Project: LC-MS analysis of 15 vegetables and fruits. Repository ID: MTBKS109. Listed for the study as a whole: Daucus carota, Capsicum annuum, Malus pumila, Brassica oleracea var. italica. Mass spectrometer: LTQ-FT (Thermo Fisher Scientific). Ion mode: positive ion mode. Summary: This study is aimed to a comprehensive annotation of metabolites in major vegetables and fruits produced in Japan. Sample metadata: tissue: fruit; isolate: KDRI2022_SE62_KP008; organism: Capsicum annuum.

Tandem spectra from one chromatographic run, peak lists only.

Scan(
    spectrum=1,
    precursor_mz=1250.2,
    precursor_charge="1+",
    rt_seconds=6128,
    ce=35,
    mz_values=np.array([479.8, 729.6, 759.5, 769.9, 903.6, 913.4, 950.0, 965.1, 981.5, 995.6, 996.4, 1012.8, 1017.1, 1121.2, 1220.8, 1233.8, 1250.4]),
    intensity_values=np.array([0.038, 0.109, 0.051, 0.053, 0.038, 0.052, 0.053, 0.030, 0.193, 0.381, 0.080, 0.033, 0.036, 0.045, 0.035, 1.000, 0.098])
)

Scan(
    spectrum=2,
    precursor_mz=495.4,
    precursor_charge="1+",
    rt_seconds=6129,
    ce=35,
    mz_values=np.array([196.0, 213.2, 214.1, 307.5, 308.3, 439.2, 477.4]),
    intensity_values=np.array([0.053, 0.170, 0.349, 0.152, 1.000, 0.033, 0.322])
)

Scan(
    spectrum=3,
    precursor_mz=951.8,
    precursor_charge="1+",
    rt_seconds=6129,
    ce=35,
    mz_values=np.array([431.1, 447.3, 628.4, 683.4, 697.5, 698.7, 702.3, 934.9, 935.9, 936.9]),
    intensity_values=np.array([0.180, 0.044, 0.035, 0.031, 0.104, 0.085, 0.039, 0.053, 0.419, 1.000])
)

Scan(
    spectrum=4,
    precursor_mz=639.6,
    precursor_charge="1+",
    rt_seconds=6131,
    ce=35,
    mz_values=np.array([204.9, 249.2, 301.3, 369.3, 371.2, 373.3, 387.1, 389.2, 407.0, 443.2, 563.0, 565.2, 566.6, 579.4, 581.0, 593.2, 596.4, 603.4, 607.3, 611.5, 621.4, 622.5]),
    intensity_values=np.array([0.039, 0.054, 0.039, 0.134, 0.297, 0.061, 0.117, 0.678, 0.313, 0.043, 0.036, 0.044, 0.040, 0.115, 0.036, 0.048, 0.273, 0.057, 0.158, 0.382, 1.000, 0.040])
)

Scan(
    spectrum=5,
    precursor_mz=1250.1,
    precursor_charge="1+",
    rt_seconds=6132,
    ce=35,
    mz_values=np.array([683.8, 729.3, 743.4, 745.2, 749.0, 760.7, 763.6, 954.7, 981.3, 989.5, 990.8, 995.6, 998.0, 999.0, 1012.0, 1014.1, 1077.1, 1128.0, 1147.8, 1172.0, 1189.9, 1233.9]),
    intensity_values=np.array([0.035, 0.094, 0.175, 0.071, 0.039, 0.083, 0.034, 0.041, 0.141, 0.048, 0.050, 0.545, 0.174, 0.034, 0.034, 0.036, 0.047, 0.036, 0.107, 0.051, 0.042, 1.000])
)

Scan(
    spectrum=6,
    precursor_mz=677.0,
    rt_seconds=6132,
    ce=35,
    mz_values=np.array([278.1, 290.8, 357.2, 359.3, 411.1, 463.4, 509.4, 531.8, 539.3, 561.5, 617.5, 618.5, 619.5, 624.9, 626.9, 631.4, 639.7, 643.8, 645.3, 648.3, 658.5, 659.5]),
    intensity_values=np.array([0.065, 0.067, 0.069, 0.066, 0.080, 0.150, 0.087, 0.094, 0.089, 0.077, 0.297, 0.128, 0.069, 0.074, 0.238, 0.116, 0.066, 0.064, 0.093, 0.078, 1.000, 0.519])
)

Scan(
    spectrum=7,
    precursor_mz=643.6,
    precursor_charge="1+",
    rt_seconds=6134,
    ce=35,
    mz_values=np.array([308.3, 335.4, 336.4, 370.8, 392.9, 553.2, 572.9, 599.3, 607.6, 623.6, 624.5, 625.5, 626.5]),
    intensity_values=np.array([0.058, 1.000, 0.289, 0.033, 0.046, 0.031, 0.032, 0.050, 0.037, 0.037, 0.054, 0.262, 0.078])
)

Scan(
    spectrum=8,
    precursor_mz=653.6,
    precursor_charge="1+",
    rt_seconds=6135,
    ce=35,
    mz_values=np.array([201.0, 204.8, 215.0, 219.1, 233.0, 313.3, 327.2, 333.2, 341.2, 351.0, 355.2, 369.4, 373.3, 383.3, 389.3, 401.2, 406.9, 592.9, 599.6, 621.2, 634.9, 635.6]),
    intensity_values=np.array([0.270, 0.066, 0.195, 0.145, 0.112, 0.058, 0.060, 0.084, 0.059, 0.088, 0.194, 0.080, 0.091, 1.000, 0.248, 0.305, 0.106, 0.069, 0.068, 0.127, 0.628, 0.609])
)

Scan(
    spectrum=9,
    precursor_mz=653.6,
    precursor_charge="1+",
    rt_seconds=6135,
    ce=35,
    mz_values=np.array([187.0, 191.1, 201.0, 215.1, 219.0, 229.2, 233.0, 319.2, 333.2, 355.3, 369.3, 383.3, 384.4, 389.2, 401.2, 402.4, 406.8, 612.3, 623.2, 635.6, 636.6, 637.5]),
    intensity_values=np.array([0.117, 0.107, 0.202, 0.184, 0.161, 0.117, 0.123, 0.082, 0.112, 0.177, 0.210, 1.000, 0.392, 0.226, 0.414, 0.122, 0.183, 0.195, 0.179, 0.262, 0.371, 0.083])
)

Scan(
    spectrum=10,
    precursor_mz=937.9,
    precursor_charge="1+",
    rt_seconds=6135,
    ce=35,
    mz_values=np.array([373.4, 417.1, 431.1, 433.3, 435.2, 449.1, 505.3, 588.3, 625.6, 634.4, 643.0, 656.9, 685.5, 724.1, 765.6, 850.1, 877.6, 878.3, 879.6, 882.7, 919.8, 937.6]),
    intensity_values=np.array([0.062, 1.000, 0.469, 0.073, 0.251, 0.161, 0.063, 0.063, 0.376, 0.088, 0.281, 0.091, 0.141, 0.066, 0.092, 0.090, 0.073, 0.078, 0.064, 0.131, 0.066, 0.175])
)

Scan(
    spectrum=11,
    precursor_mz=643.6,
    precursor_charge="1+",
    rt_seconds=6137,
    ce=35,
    mz_values=np.array([264.6, 308.4, 334.3, 335.4, 336.3, 356.1, 370.5, 375.3, 393.3, 421.3, 423.5, 485.1, 529.7, 562.6, 572.8, 585.6, 594.4, 597.4, 599.4, 615.3, 625.4, 626.4]),
    intensity_values=np.array([0.040, 0.135, 0.033, 1.000, 0.318, 0.049, 0.036, 0.046, 0.035, 0.043, 0.034, 0.057, 0.053, 0.051, 0.100, 0.083, 0.057, 0.096, 0.096, 0.039, 0.343, 0.036])
)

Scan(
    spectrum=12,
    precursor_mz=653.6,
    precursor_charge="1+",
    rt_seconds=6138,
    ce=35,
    mz_values=np.array([190.8, 201.0, 215.1, 219.1, 229.1, 257.0, 285.1, 313.2, 333.2, 351.0, 355.3, 369.3, 371.4, 373.2, 383.2, 389.3, 401.2, 406.9, 579.2, 621.4, 634.8, 635.6]),
    intensity_values=np.array([0.061, 0.187, 0.113, 0.107, 0.069, 0.059, 0.061, 0.067, 0.089, 0.062, 0.153, 0.071, 0.120, 0.130, 1.000, 0.222, 0.222, 0.150, 0.064, 0.072, 0.623, 0.658])
)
